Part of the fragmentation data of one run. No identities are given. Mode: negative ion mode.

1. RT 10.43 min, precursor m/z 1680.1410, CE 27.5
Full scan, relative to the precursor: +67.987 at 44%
Top [> 50 %]: m/z 255.2306; 295.1408; 380.8108; 259.9015; 203.2527; 178.7090; 344.0990; 221.5579; 160.6483; 192.4590

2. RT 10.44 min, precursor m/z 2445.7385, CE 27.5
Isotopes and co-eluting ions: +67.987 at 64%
Top [> 50 %]: m/z 818.5729; 255.2332; 327.2329; 283.2660; 2421.9919
High [15–50 %]: m/z 1945.3683; 1696.6593; 275.0361; 959.9448; 507.3193

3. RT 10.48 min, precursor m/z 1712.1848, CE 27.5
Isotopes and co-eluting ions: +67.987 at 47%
Top [> 50 %]: m/z 327.2327; 283.2671
High [15–50 %]: m/z 818.5724; 819.5746; 328.2372; 508.3429; 283.2379
Mid [4–15 %]: m/z 695.1147; 628.7065; 464.9968

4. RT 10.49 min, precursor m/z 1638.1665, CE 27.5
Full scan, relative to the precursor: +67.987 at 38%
Top [> 50 %]: m/z 281.2493; 327.2341; 255.2338
High [15–50 %]: m/z 283.2675; 744.5521; 818.5746; 1544.0192
Mid [4–15 %]: m/z 586.9479; 299.0461; 198.6646

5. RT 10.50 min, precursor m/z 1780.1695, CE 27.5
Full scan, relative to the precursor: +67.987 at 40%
Top [> 50 %]: m/z 663.6367; 482.4262; 213.9468; 263.8845; 187.3020; 184.6407; 240.2969; 225.9089; 134.7716
High [15–50 %]: m/z 162.5310

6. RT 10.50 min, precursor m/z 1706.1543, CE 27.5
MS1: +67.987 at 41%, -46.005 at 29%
Top [> 50 %]: m/z 475.7997; 426.3970; 300.5255; 290.7693; 236.0196; 200.3908; 151.3136; 201.3070; 164.1126

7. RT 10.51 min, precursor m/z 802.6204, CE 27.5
Top [> 50 %]: m/z 279.2330
High [15–50 %]: m/z 255.2337
Mid [4–15 %]: m/z 91.9743; 742.5826; 89.0252; 168.0442; 279.2023; 480.3101; 502.4223

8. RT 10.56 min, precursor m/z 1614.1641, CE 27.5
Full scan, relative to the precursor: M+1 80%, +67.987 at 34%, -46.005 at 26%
Top [> 50 %]: m/z 281.2491; 303.2329; 255.2331
High [15–50 %]: m/z 283.2640; 794.5717; 744.5510; 480.3167; 402.1425; 450.1695
Mid [4–15 %]: m/z 545.4310

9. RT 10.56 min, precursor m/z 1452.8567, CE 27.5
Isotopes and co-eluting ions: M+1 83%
Top [> 50 %]: m/z 306.0816; 1452.8555
High [15–50 %]: m/z 1145.7719; 985.2203; 452.9653; 1185.0413; 544.7308; 136.8520

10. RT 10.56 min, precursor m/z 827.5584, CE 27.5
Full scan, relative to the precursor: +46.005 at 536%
Top [> 50 %]: m/z 303.2336; 304.2356; 91.9758
High [15–50 %]: m/z 253.8776; 305.2424; 288.7896; 72.9132

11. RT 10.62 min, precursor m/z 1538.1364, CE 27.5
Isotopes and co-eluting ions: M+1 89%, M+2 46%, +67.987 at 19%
Top [> 50 %]: m/z 255.2331; 281.2485
High [15–50 %]: m/z 744.5563; 718.5388
Mid [4–15 %]: m/z 442.8508; 1237.7031; 1404.0458; 1238.2284; 442.9275; 454.3563

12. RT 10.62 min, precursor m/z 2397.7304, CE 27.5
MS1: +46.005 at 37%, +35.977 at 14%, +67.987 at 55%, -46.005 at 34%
Top [> 50 %]: m/z 281.2487; 744.5565
High [15–50 %]: m/z 255.2331; 327.2332; 2106.0403; 1182.3016; 476.8896; 364.6804; 482.3776; 410.7179

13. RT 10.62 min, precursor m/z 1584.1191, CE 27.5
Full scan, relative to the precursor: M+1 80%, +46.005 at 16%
Top [> 50 %]: m/z 303.2327; 283.2650
High [15–50 %]: m/z 824.5494; 625.6053; 1268.3489; 1319.5171; 889.5490; 551.5928; 444.0716; 441.9879

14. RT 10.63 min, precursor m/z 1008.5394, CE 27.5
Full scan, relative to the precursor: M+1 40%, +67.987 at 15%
Top [> 50 %]: m/z 112.9872; 91.9743
High [15–50 %]: m/z 180.9733; 455.5367; 469.7796; 441.1860; 86.9287

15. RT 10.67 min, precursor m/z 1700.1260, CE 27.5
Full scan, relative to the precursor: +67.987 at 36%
Top [> 50 %]: m/z 762.6768; 700.0291; 542.2888; 406.1536; 435.0621; 191.8819; 221.1931; 205.8554; 217.6916; 211.0382

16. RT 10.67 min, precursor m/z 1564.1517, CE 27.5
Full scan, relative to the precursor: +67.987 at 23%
Top [> 50 %]: m/z 281.2487
High [15–50 %]: m/z 744.5551; 255.2332
Mid [4–15 %]: m/z 480.3091

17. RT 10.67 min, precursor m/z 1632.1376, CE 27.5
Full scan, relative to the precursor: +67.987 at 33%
Top [> 50 %]: m/z 112.9870; 281.2493
High [15–50 %]: m/z 255.2331; 744.5560
Mid [4–15 %]: m/z 1577.0660; 815.8584; 627.9316; 551.6709; 326.7786; 591.0843

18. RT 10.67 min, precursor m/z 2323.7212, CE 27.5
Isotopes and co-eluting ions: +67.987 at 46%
Top [> 50 %]: m/z 281.2485
High [15–50 %]: m/z 744.5554; 255.2331
Mid [4–15 %]: m/z 745.5654; 282.2521; 480.3106

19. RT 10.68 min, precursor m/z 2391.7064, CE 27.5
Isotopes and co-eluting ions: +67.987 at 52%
Top [> 50 %]: m/z 281.2485; 744.5541
High [15–50 %]: m/z 255.2334; 1544.4830; 1711.6702; 1281.4315; 1136.8727; 934.1537; 299.2672
Mid [4–15 %]: m/z 551.6329

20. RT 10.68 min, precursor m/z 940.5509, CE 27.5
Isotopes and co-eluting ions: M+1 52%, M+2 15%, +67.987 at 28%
Top [> 50 %]: m/z 112.9871
High [15–50 %]: m/z 91.9777
Mid [4–15 %]: m/z 91.9712; 701.7077; 742.5071

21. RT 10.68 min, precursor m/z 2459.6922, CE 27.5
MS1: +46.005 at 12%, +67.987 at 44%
Top [> 50 %]: m/z 281.2491; 1233.7279
High [15–50 %]: m/z 502.7383; 311.5867; 433.8422; 293.5655; 288.2389

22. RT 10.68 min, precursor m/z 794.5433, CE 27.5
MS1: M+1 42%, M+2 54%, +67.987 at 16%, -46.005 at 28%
Top [> 50 %]: m/z 281.2486
High [15–50 %]: m/z 255.2327; 303.2335
Mid [4–15 %]: m/z 283.2637; 91.9781; 91.9721; 480.3101; 168.0434; 744.5549; 526.3314

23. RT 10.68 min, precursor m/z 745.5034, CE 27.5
Top [> 50 %]: m/z 281.2486; 282.2519
High [15–50 %]: m/z 255.2333; 256.2366
Mid [4–15 %]: m/z 168.0440

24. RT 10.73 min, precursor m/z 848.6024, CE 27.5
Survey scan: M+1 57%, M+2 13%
Top [> 50 %]: m/z 89.0251
High [15–50 %]: m/z 281.2486; 91.9775
Mid [4–15 %]: m/z 91.9714; 643.7763; 334.8769; 254.0102

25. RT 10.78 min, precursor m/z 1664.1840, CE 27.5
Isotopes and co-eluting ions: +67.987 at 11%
Top [> 50 %]: m/z 303.2330
High [15–50 %]: m/z 283.2643; 794.5711
Mid [4–15 %]: m/z 508.3413; 259.2431

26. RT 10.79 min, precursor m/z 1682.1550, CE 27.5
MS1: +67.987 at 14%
Top [> 50 %]: m/z 303.2343; 1462.3347; 979.9703; 412.9050; 495.3840
High [15–50 %]: m/z 280.1320; 204.2237; 127.2827; 126.3848; 125.7528

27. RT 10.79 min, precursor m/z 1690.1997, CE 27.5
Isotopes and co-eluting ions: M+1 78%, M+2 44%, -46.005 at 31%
Top [> 50 %]: m/z 303.2329
High [15–50 %]: m/z 309.2805; 283.2643
Mid [4–15 %]: m/z 794.5739; 820.5845; 1007.4463; 1635.0577; 1288.4983; 962.4514; 1508.3896

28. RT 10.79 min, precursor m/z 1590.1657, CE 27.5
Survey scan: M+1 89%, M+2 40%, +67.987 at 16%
Top [> 50 %]: m/z 281.2488
High [15–50 %]: m/z 255.2331; 744.5601; 770.5678
Mid [4–15 %]: m/z 1063.4899; 354.7734; 294.2138; 279.2316; 244.5310; 132.2084

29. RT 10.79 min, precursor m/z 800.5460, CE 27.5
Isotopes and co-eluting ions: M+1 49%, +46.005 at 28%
Top [> 50 %]: m/z 279.2329
High [15–50 %]: m/z 283.2641; 91.9785; 91.9720

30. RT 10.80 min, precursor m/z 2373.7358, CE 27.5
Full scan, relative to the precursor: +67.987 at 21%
Top [> 50 %]: m/z 281.2488
High [15–50 %]: m/z 255.2326; 303.2336; 1290.9244; 426.1260; 311.9905; 318.9227; 276.6537; 320.4388

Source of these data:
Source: Mus musculus
Acquired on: Thermo Q Exactive Orbitrap
Study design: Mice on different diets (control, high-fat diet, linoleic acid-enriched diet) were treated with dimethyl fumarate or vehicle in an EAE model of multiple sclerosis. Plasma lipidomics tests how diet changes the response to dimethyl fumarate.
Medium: high-fat diet
Treatment: vehicle
Material: blood plasma
Sample: chromatography: Reversed phase; Thermo Acclaim C30 (150 x 2.1mm,3um); sample source: Plasma
Data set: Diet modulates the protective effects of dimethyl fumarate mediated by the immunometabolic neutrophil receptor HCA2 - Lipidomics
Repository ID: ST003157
